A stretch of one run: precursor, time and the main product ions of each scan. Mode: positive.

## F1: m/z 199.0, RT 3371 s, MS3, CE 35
```text
181.0 <100%>
153.0 <31%>
171.1 <21%>
129.1 <16%>
199.1 <15%>
131.1 <15%>
197.1 <7%>
157.0 <6%>
```

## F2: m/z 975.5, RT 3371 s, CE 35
```text
854.5 <100%>
960.4 <60%>
919.8 <55%>
615.4 <48%>
632.8 <43%>
874.9 <40%>
578.1 <26%>
439.8 <26%>
780.5 <26%>
421.6 <15%>
```

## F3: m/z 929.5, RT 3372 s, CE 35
```text
912.7 <100%>
893.1 <68%>
457.1 <53%>
847.7 <30%>
706.2 <29%>
870.2 <26%>
835.7 <24%>
633.9 <17%>
851.7 <14%>
```

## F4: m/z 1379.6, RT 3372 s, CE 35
```text
1076.5 <100%>
928.6 <82%>
1098.3 <9%>
392.1 <6%>
```

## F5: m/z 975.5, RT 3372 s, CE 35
```text
458.2 <100%>
261.6 <69%>
901.9 <68%>
662.6 <64%>
769.0 <54%>
813.2 <50%>
516.3 <42%>
616.6 <42%>
916.3 <17%>
```

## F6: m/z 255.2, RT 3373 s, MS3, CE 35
```text
199.1 <100%>
236.9 <74%>
153.0 <34%>
172.2 <29%>
136.8 <14%>
165.1 <8%>
211.2 <7%>
```

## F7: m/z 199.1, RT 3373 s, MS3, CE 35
```text
181.0 <100%>
171.2 <36%>
131.1 <18%>
157.3 <16%>
156.6 <12%>
155.4 <10%>
152.9 <7%>
169.0 <5%>
198.9 <4%>
129.0 <3%>
```

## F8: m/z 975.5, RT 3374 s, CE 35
```text
615.4 <100%>
457.2 <93%>
633.4 <57%>
915.7 <42%>
856.1 <42%>
351.2 <42%>
790.5 <38%>
879.9 <36%>
439.5 <32%>
843.7 <26%>
```

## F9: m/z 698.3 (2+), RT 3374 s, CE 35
```text
662.6 <100%>
632.6 <90%>
680.1 <87%>
794.0 <45%>
1264.8 <37%>
871.7 <25%>
765.3 <23%>
```

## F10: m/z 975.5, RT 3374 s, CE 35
```text
615.2 <100%>
457.3 <47%>
813.2 <40%>
581.2 <32%>
597.3 <32%>
633.2 <30%>
439.3 <23%>
421.4 <20%>
782.7 <16%>
958.4 <14%>
```

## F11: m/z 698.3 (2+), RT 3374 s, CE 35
```text
868.8 <100%>
1062.4 <52%>
513.4 <51%>
680.6 <30%>
562.5 <29%>
469.2 <27%>
675.5 <21%>
838.8 <10%>
590.6 <10%>
```

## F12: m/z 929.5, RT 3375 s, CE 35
```text
909.4 <100%>
869.3 <62%>
851.7 <57%>
840.5 <42%>
784.1 <41%>
885.5 <38%>
801.9 <29%>
326.3 <28%>
495.6 <27%>
305.0 <25%>
```

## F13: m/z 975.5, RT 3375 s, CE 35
```text
615.3 <100%>
813.1 <82%>
632.8 <63%>
457.5 <60%>
597.3 <52%>
951.9 <41%>
848.1 <35%>
857.3 <34%>
421.6 <34%>
439.4 <32%>
```

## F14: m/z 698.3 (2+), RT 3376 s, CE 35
```text
680.1 <100%>
458.0 <99%>
766.1 <66%>
616.4 <63%>
661.8 <58%>
788.3 <51%>
562.5 <43%>
668.5 <40%>
576.5 <37%>
653.2 <35%>
```

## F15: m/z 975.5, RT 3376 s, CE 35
```text
457.4 <100%>
615.3 <73%>
439.5 <63%>
633.1 <57%>
813.2 <51%>
597.9 <25%>
421.4 <24%>
902.3 <21%>
651.2 <16%>
830.9 <14%>
```

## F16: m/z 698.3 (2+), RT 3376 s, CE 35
```text
975.2 <100%>
654.3 <67%>
680.2 <62%>
688.5 <46%>
1107.0 <43%>
555.9 <39%>
991.5 <39%>
655.5 <34%>
880.2 <28%>
884.6 <24%>
```

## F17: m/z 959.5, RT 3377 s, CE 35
```text
621.0 <100%>
524.0 <40%>
267.2 <26%>
579.4 <24%>
813.1 <22%>
475.1 <20%>
457.2 <18%>
885.6 <15%>
604.3 <10%>
399.3 <6%>
```

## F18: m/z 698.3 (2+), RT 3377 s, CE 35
```text
573.9 <100%>
255.9 <96%>
530.6 <88%>
822.0 <82%>
369.8 <79%>
582.5 <57%>
507.9 <51%>
566.0 <47%>
653.6 <44%>
522.5 <42%>
```

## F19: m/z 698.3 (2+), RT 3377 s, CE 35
```text
662.4 <100%>
540.3 <87%>
845.6 <72%>
680.4 <69%>
661.5 <41%>
1110.9 <35%>
494.4 <33%>
459.6 <32%>
445.0 <31%>
533.4 <30%>
```

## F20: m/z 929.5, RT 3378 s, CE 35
```text
884.5 <100%>
450.6 <36%>
835.0 <36%>
581.5 <35%>
862.2 <32%>
620.8 <26%>
673.8 <24%>
570.1 <14%>
596.4 <12%>
599.4 <11%>
```

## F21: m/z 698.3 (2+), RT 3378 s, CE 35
```text
778.2 <100%>
606.4 <40%>
633.2 <34%>
1071.1 <30%>
680.7 <21%>
511.3 <17%>
672.5 <16%>
663.2 <16%>
645.0 <15%>
659.3 <15%>
```

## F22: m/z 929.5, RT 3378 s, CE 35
```text
684.1 <100%>
806.0 <41%>
915.5 <37%>
641.4 <17%>
512.6 <15%>
646.1 <14%>
442.0 <14%>
801.7 <14%>
898.8 <13%>
746.9 <11%>
```

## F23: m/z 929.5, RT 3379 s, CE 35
```text
870.8 <100%>
884.3 <47%>
581.3 <24%>
607.4 <21%>
350.9 <18%>
269.3 <18%>
663.4 <16%>
903.6 <15%>
751.5 <14%>
555.4 <12%>
```

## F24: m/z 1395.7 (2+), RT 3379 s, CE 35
```text
1989.3 <100%>
1936.5 <45%>
1954.0 <42%>
1972.1 <41%>
1942.1 <38%>
1998.2 <20%>
1999.3 <18%>
1991.3 <14%>
1940.3 <13%>
1787.2 <11%>
```

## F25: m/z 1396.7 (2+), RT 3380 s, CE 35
```text
1990.6 <100%>
1984.7 <54%>
1976.9 <22%>
1955.7 <19%>
1959.9 <17%>
1918.1 <16%>
1909.8 <12%>
1986.8 <11%>
1967.2 <9%>
1836.7 <9%>
```

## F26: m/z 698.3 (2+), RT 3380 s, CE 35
```text
676.5 <100%>
767.2 <55%>
819.0 <53%>
875.9 <51%>
867.2 <38%>
680.3 <38%>
540.3 <25%>
681.3 <22%>
1205.0 <20%>
506.6 <18%>
```

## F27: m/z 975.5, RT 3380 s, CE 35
```text
866.7 <100%>
913.3 <74%>
440.4 <60%>
615.2 <59%>
934.7 <49%>
659.7 <44%>
717.9 <27%>
617.4 <25%>
599.1 <23%>
962.2 <20%>
```

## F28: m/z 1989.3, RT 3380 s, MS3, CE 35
```text
1973.2 <100%>
1987.3 <91%>
1892.7 <54%>
1980.6 <48%>
1926.3 <41%>
1920.5 <31%>
1981.9 <29%>
1924.1 <22%>
1961.2 <22%>
1974.8 <20%>
```

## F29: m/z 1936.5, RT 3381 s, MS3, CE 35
```text
1838.3 <100%>
1890.1 <54%>
1916.9 <21%>
1929.2 <14%>
1870.7 <9%>
1908.9 <9%>
1919.1 <9%>
1936.6 <9%>
1899.3 <6%>
1739.2 <6%>
```

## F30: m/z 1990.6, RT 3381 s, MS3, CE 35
```text
1945.0 <100%>
1950.6 <99%>
1968.5 <75%>
1965.4 <42%>
1974.2 <35%>
1970.8 <34%>
1972.5 <33%>
1986.6 <24%>
1952.0 <24%>
1976.8 <18%>
```

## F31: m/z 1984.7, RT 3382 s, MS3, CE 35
```text
1908.2 <100%>
1952.6 <59%>
1957.4 <43%>
1914.3 <41%>
1950.8 <40%>
1972.7 <24%>
1852.8 <20%>
1931.0 <18%>
1955.0 <16%>
1965.7 <15%>
```

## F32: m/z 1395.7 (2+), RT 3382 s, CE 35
```text
1960.2 <100%>
1988.9 <55%>
1997.9 <53%>
1999.3 <51%>
1943.3 <40%>
1956.1 <38%>
1979.8 <32%>
1932.3 <30%>
1888.2 <27%>
1919.0 <26%>
```

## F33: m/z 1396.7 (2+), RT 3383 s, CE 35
```text
1994.5 <100%>
1936.9 <80%>
1990.8 <80%>
1954.0 <69%>
1983.1 <65%>
1987.0 <31%>
1998.4 <28%>
1979.5 <23%>
1923.2 <20%>
1865.5 <17%>
```

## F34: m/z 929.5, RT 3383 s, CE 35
```text
682.6 <100%>
363.4 <89%>
641.8 <74%>
423.5 <67%>
694.4 <46%>
672.0 <44%>
867.5 <43%>
663.5 <33%>
322.6 <28%>
```

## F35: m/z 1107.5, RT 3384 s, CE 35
```text
958.4 <100%>
1089.5 <81%>
976.4 <29%>
1063.2 <15%>
719.1 <15%>
587.0 <13%>
930.2 <11%>
843.7 <11%>
806.5 <10%>
701.4 <8%>
```

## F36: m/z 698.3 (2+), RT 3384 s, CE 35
```text
527.8 <100%>
649.5 <92%>
681.2 <50%>
447.9 <48%>
540.3 <38%>
421.4 <35%>
680.1 <28%>
522.8 <20%>
810.3 <19%>
976.3 <14%>
```

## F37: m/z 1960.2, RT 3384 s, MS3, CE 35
```text
1959.9 <100%>
1912.1 <63%>
1947.1 <62%>
1904.9 <53%>
1941.5 <37%>
1853.0 <34%>
1952.2 <30%>
1934.9 <29%>
1944.8 <25%>
1953.5 <25%>
```

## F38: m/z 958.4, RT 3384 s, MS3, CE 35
```text
930.3 <100%>
667.4 <31%>
701.4 <29%>
912.7 <27%>
568.4 <26%>
655.3 <25%>
499.4 <25%>
689.2 <25%>
327.4 <21%>
817.9 <21%>
```

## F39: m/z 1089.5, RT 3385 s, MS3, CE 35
```text
930.9 <100%>
562.8 <100%>
701.5 <48%>
958.3 <42%>
648.2 <18%>
751.2 <16%>
976.4 <14%>
421.5 <8%>
843.7 <7%>
```

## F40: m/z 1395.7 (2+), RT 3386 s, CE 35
```text
1987.2 <100%>
1939.4 <92%>
1914.4 <89%>
1992.4 <78%>
1998.2 <73%>
1990.1 <34%>
1941.7 <33%>
1983.5 <32%>
1988.9 <29%>
1938.1 <22%>
```

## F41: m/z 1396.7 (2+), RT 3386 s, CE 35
```text
1977.6 <100%>
1976.9 <87%>
1998.9 <61%>
1994.8 <45%>
1824.9 <44%>
1975.7 <42%>
1932.2 <36%>
1954.6 <28%>
2000.0 <22%>
1969.7 <20%>
```

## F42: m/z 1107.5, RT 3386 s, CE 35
```text
958.4 <100%>
1089.4 <98%>
976.3 <30%>
719.3 <17%>
818.4 <13%>
930.2 <11%>
1091.7 <11%>
932.6 <7%>
948.7 <7%>
1079.5 <5%>
```

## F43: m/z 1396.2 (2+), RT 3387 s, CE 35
```text
1974.7 <100%>
1988.9 <89%>
1967.0 <39%>
1959.5 <35%>
1990.2 <31%>
1928.7 <25%>
1992.9 <25%>
1996.5 <24%>
1927.6 <23%>
1983.6 <20%>
```

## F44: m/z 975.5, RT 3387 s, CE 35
```text
796.9 <100%>
485.4 <56%>
957.1 <55%>
878.5 <45%>
598.5 <44%>
638.2 <37%>
606.5 <36%>
958.2 <35%>
458.3 <35%>
635.2 <31%>
```

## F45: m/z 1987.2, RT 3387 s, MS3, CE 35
```text
1838.9 <100%>
1948.3 <63%>
1899.6 <27%>
1942.8 <27%>
1972.1 <24%>
1904.6 <23%>
1985.6 <14%>
1937.5 <14%>
1901.0 <12%>
1981.5 <12%>
```

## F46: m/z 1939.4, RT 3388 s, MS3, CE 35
```text
1907.3 <100%>
1897.5 <40%>
1892.3 <38%>
1900.1 <38%>
1924.2 <28%>
1917.6 <20%>
1884.4 <16%>
1888.0 <14%>
1868.0 <11%>
1914.6 <8%>
```

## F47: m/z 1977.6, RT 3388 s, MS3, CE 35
```text
1872.9 <100%>
1959.1 <20%>
1930.6 <18%>
1975.1 <16%>
1969.3 <14%>
1853.4 <13%>
1924.6 <9%>
1954.8 <8%>
1838.7 <7%>
1831.7 <6%>
```

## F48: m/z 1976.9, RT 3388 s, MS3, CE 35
```text
1952.3 <100%>
1968.6 <73%>
1974.8 <71%>
1890.4 <51%>
1960.4 <50%>
1853.9 <34%>
1946.0 <34%>
1938.8 <32%>
1895.7 <32%>
1944.2 <31%>
```

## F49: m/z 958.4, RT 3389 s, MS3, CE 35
```text
930.6 <100%>
912.6 <77%>
790.2 <59%>
914.6 <50%>
839.3 <43%>
643.2 <43%>
525.1 <36%>
913.5 <26%>
818.9 <26%>
818.2 <19%>
```

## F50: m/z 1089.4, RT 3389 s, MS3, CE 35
```text
930.7 <100%>
1043.6 <46%>
700.8 <39%>
958.4 <35%>
881.5 <28%>
542.4 <27%>
469.1 <13%>
```

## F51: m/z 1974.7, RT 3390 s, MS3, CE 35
```text
1939.7 <100%>
1924.6 <59%>
1936.5 <43%>
1899.7 <28%>
1974.8 <27%>
1857.2 <26%>
1965.4 <21%>
1954.6 <20%>
1942.1 <19%>
1903.5 <18%>
```

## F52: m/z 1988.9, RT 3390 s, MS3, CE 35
```text
1919.2 <100%>
1977.8 <29%>
1965.1 <20%>
1969.9 <20%>
1987.1 <19%>
1949.0 <17%>
1986.3 <16%>
1958.2 <13%>
1880.5 <10%>
1960.7 <10%>
```

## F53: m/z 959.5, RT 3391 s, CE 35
```text
690.0 <100%>
773.5 <74%>
326.8 <48%>
273.1 <33%>
439.8 <32%>
615.5 <31%>
762.7 <30%>
931.9 <29%>
889.4 <29%>
308.1 <26%>
```

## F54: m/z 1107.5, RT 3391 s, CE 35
```text
1089.4 <100%>
958.4 <62%>
976.4 <39%>
930.2 <10%>
587.8 <9%>
790.2 <8%>
1090.5 <7%>
384.3 <6%>
719.1 <6%>
701.3 <6%>
```

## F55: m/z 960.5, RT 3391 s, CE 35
```text
913.7 <100%>
911.4 <71%>
932.4 <70%>
540.4 <38%>
797.3 <28%>
839.1 <24%>
910.4 <21%>
938.2 <19%>
287.3 <16%>
600.6 <16%>
```

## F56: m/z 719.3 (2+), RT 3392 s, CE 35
```text
621.8 <100%>
672.6 <78%>
692.6 <67%>
489.6 <63%>
811.0 <37%>
458.8 <36%>
654.9 <24%>
1016.5 <23%>
1015.7 <22%>
754.6 <22%>
```

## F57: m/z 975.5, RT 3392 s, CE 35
```text
962.1 <100%>
921.2 <47%>
633.8 <46%>
616.1 <44%>
957.8 <43%>
949.4 <40%>
746.1 <36%>
859.3 <33%>
597.2 <30%>
502.1 <28%>
```

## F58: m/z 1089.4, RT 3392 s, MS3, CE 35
```text
701.6 <100%>
930.0 <47%>
958.4 <45%>
574.4 <31%>
399.4 <18%>
395.2 <13%>
```

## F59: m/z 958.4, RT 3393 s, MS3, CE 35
```text
818.3 <100%>
429.8 <83%>
568.2 <77%>
930.4 <73%>
940.2 <70%>
370.8 <63%>
616.7 <55%>
667.5 <54%>
750.4 <46%>
806.2 <36%>
```

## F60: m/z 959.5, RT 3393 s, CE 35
```text
796.3 <100%>
923.8 <80%>
872.4 <72%>
649.6 <68%>
915.0 <67%>
940.9 <57%>
411.1 <54%>
534.1 <48%>
746.8 <41%>
439.1 <36%>
```

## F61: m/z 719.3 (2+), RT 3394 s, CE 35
```text
628.5 <100%>
707.5 <81%>
700.7 <78%>
621.3 <77%>
865.7 <71%>
588.7 <65%>
650.7 <64%>
705.5 <55%>
622.0 <51%>
624.6 <46%>
```

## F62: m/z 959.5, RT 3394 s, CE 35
```text
943.7 <100%>
942.5 <87%>
724.3 <32%>
816.4 <28%>
791.5 <27%>
797.6 <24%>
370.4 <23%>
916.8 <20%>
728.5 <19%>
266.9 <18%>
```

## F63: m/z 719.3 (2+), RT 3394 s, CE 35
```text
630.3 <100%>
362.3 <92%>
461.2 <80%>
529.5 <80%>
702.4 <72%>
1277.6 <64%>
1109.4 <63%>
561.5 <58%>
1417.5 <58%>
338.2 <57%>
```

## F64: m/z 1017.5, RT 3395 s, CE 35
```text
891.8 <100%>
1000.4 <99%>
828.3 <67%>
961.4 <54%>
444.1 <46%>
```

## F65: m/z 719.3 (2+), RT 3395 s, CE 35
```text
681.6 <100%>
507.9 <87%>
800.5 <87%>
630.1 <75%>
775.3 <72%>
468.3 <62%>
556.9 <61%>
620.6 <53%>
640.0 <49%>
709.5 <48%>
```

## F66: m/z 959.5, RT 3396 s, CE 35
```text
782.2 <100%>
918.6 <52%>
784.6 <38%>
921.5 <32%>
884.1 <25%>
633.1 <22%>
941.9 <19%>
814.6 <19%>
942.6 <17%>
934.6 <17%>
```

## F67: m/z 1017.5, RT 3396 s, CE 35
```text
581.9 <100%>
916.2 <27%>
```

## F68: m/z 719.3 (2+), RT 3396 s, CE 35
```text
630.0 <100%>
567.7 <96%>
651.4 <81%>
702.3 <67%>
776.5 <60%>
1062.7 <48%>
977.0 <46%>
1149.7 <46%>
689.7 <43%>
811.0 <30%>
```

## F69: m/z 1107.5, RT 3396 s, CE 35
```text
1090.6 <100%>
959.4 <93%>
1089.8 <70%>
958.4 <54%>
560.0 <22%>
977.4 <21%>
930.3 <20%>
900.0 <17%>
692.7 <12%>
804.7 <10%>
```

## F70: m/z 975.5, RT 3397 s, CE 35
```text
812.8 <100%>
615.5 <100%>
456.6 <89%>
457.4 <83%>
614.8 <80%>
957.3 <74%>
954.0 <56%>
562.7 <51%>
421.4 <43%>
648.6 <36%>
```

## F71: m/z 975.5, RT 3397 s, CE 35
```text
813.1 <100%>
615.3 <72%>
845.1 <52%>
457.3 <50%>
632.8 <35%>
795.1 <35%>
964.2 <32%>
475.0 <30%>
369.0 <28%>
439.1 <24%>
```

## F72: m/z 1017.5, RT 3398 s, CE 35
```text
923.3 <100%>
687.0 <87%>
831.6 <76%>
958.5 <71%>
933.8 <53%>
316.5 <27%>
709.6 <14%>
302.1 <9%>
282.2 <8%>
872.7 <7%>
```

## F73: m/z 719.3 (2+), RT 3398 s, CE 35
```text
686.7 <100%>
621.8 <32%>
543.3 <17%>
562.4 <14%>
668.4 <12%>
1129.6 <10%>
701.5 <10%>
677.4 <10%>
608.0 <9%>
442.9 <8%>
```

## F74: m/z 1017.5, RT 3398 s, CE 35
```text
934.7 <100%>
607.8 <18%>
903.4 <9%>
```

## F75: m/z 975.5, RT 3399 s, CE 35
```text
949.2 <100%>
813.3 <95%>
615.4 <79%>
812.5 <79%>
457.4 <78%>
502.7 <58%>
456.0 <53%>
614.4 <50%>
956.8 <49%>
554.3 <46%>
```

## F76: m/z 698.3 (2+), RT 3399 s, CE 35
```text
450.4 <100%>
612.0 <41%>
449.1 <40%>
649.1 <36%>
600.3 <35%>
680.2 <33%>
603.7 <30%>
745.1 <25%>
679.2 <23%>
436.5 <22%>
```

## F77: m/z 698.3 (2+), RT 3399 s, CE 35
```text
974.9 <100%>
1107.3 <88%>
450.4 <82%>
894.0 <63%>
1212.8 <58%>
449.3 <50%>
533.5 <47%>
777.5 <40%>
756.8 <39%>
662.4 <38%>
```

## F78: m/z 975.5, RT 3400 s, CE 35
```text
615.3 <100%>
944.2 <95%>
457.2 <68%>
813.4 <60%>
616.4 <39%>
957.7 <36%>
814.3 <34%>
637.2 <33%>
634.4 <31%>
598.7 <27%>
```

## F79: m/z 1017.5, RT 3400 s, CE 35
```text
996.1 <100%>
942.9 <91%>
974.1 <64%>
1000.6 <62%>
941.3 <15%>
```

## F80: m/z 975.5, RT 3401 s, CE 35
```text
615.3 <100%>
439.4 <76%>
596.3 <66%>
882.3 <43%>
631.6 <38%>
437.3 <36%>
391.2 <31%>
614.4 <28%>
597.8 <27%>
962.9 <26%>
```

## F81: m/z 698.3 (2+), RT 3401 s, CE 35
```text
450.3 <100%>
766.2 <73%>
518.5 <69%>
449.2 <69%>
679.1 <66%>
600.7 <63%>
485.0 <42%>
661.6 <35%>
373.8 <30%>
1189.7 <29%>
```

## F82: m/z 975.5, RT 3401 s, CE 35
```text
909.4 <100%>
615.8 <93%>
943.3 <91%>
863.4 <87%>
958.6 <78%>
633.2 <77%>
966.5 <69%>
613.4 <37%>
597.4 <35%>
704.4 <32%>
```

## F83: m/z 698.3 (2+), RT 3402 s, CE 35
```text
450.2 <100%>
719.2 <55%>
449.3 <53%>
765.6 <42%>
687.0 <35%>
881.8 <26%>
773.0 <25%>
451.6 <24%>
625.2 <22%>
653.9 <21%>
```

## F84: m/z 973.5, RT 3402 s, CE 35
```text
613.4 <100%>
455.3 <74%>
595.2 <59%>
811.3 <55%>
878.7 <54%>
781.1 <51%>
774.3 <42%>
756.3 <34%>
419.3 <27%>
512.1 <26%>
```

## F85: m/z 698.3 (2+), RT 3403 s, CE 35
```text
450.4 <100%>
813.8 <80%>
455.2 <73%>
931.0 <64%>
680.1 <61%>
449.2 <52%>
233.4 <50%>
663.8 <45%>
536.2 <39%>
559.5 <37%>
```

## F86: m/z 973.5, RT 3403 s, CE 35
```text
595.2 <100%>
437.2 <82%>
613.4 <81%>
631.1 <73%>
455.4 <65%>
945.5 <53%>
946.7 <51%>
951.0 <49%>
900.7 <39%>
675.4 <27%>
```

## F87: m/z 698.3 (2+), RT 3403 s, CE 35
```text
666.8 <100%>
790.7 <66%>
856.2 <62%>
450.3 <58%>
661.4 <54%>
592.9 <43%>
1016.5 <35%>
735.4 <25%>
449.1 <23%>
681.3 <19%>
```

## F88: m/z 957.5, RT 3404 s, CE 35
```text
910.4 <100%>
728.0 <12%>
921.2 <10%>
909.0 <6%>
651.5 <6%>
932.5 <6%>
759.5 <4%>
730.0 <4%>
935.4 <3%>
824.1 <3%>
```

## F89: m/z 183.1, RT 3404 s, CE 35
```text
165.0 <100%>
146.9 <53%>
128.9 <11%>
```

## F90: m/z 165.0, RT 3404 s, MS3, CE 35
```text
146.8 <100%>
129.0 <36%>
110.9 <2%>
```

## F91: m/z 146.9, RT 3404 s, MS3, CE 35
```text
68.8 <100%>
128.8 <31%>
119.1 <12%>
100.9 <3%>
```

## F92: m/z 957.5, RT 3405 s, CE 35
```text
929.9 <100%>
647.0 <33%>
737.7 <26%>
738.4 <26%>
350.2 <25%>
447.2 <19%>
649.2 <17%>
657.8 <16%>
```

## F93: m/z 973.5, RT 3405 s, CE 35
```text
819.8 <100%>
613.3 <69%>
935.3 <61%>
851.1 <56%>
595.5 <48%>
902.4 <44%>
811.2 <44%>
897.5 <39%>
290.0 <36%>
635.3 <30%>
```

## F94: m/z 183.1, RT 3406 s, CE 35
```text
164.9 <100%>
146.8 <45%>
129.0 <10%>
```

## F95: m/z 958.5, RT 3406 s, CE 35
```text
841.5 <100%>
944.2 <83%>
939.6 <47%>
917.4 <43%>
832.6 <35%>
853.7 <35%>
933.4 <31%>
827.6 <31%>
896.1 <30%>
717.1 <30%>
```

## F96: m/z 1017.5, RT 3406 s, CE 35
```text
780.7 <100%>
718.7 <65%>
703.3 <50%>
896.3 <34%>
```

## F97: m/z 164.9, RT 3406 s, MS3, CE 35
```text
146.9 <100%>
129.0 <24%>
```

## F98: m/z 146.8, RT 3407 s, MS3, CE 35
```text
69.0 <100%>
128.7 <61%>
70.7 <8%>
81.0 <8%>
61.0 <7%>
111.0 <4%>
102.7 <4%>
```

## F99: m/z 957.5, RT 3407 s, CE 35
```text
939.4 <100%>
943.6 <84%>
811.1 <59%>
455.3 <35%>
898.6 <32%>
473.6 <26%>
729.0 <18%>
631.4 <18%>
944.5 <15%>
623.5 <13%>
```

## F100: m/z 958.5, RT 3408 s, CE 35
```text
485.1 <100%>
795.5 <47%>
811.0 <45%>
948.7 <42%>
431.5 <35%>
465.8 <34%>
952.1 <33%>
944.4 <31%>
701.5 <23%>
402.7 <17%>
```

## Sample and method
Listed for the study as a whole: food metagenome, blank sample
Mass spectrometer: LTQ-FT (Thermo Fisher Scientific)
Run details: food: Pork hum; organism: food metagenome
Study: Untargeted metabolome analysis of foods using LC-MS (1)
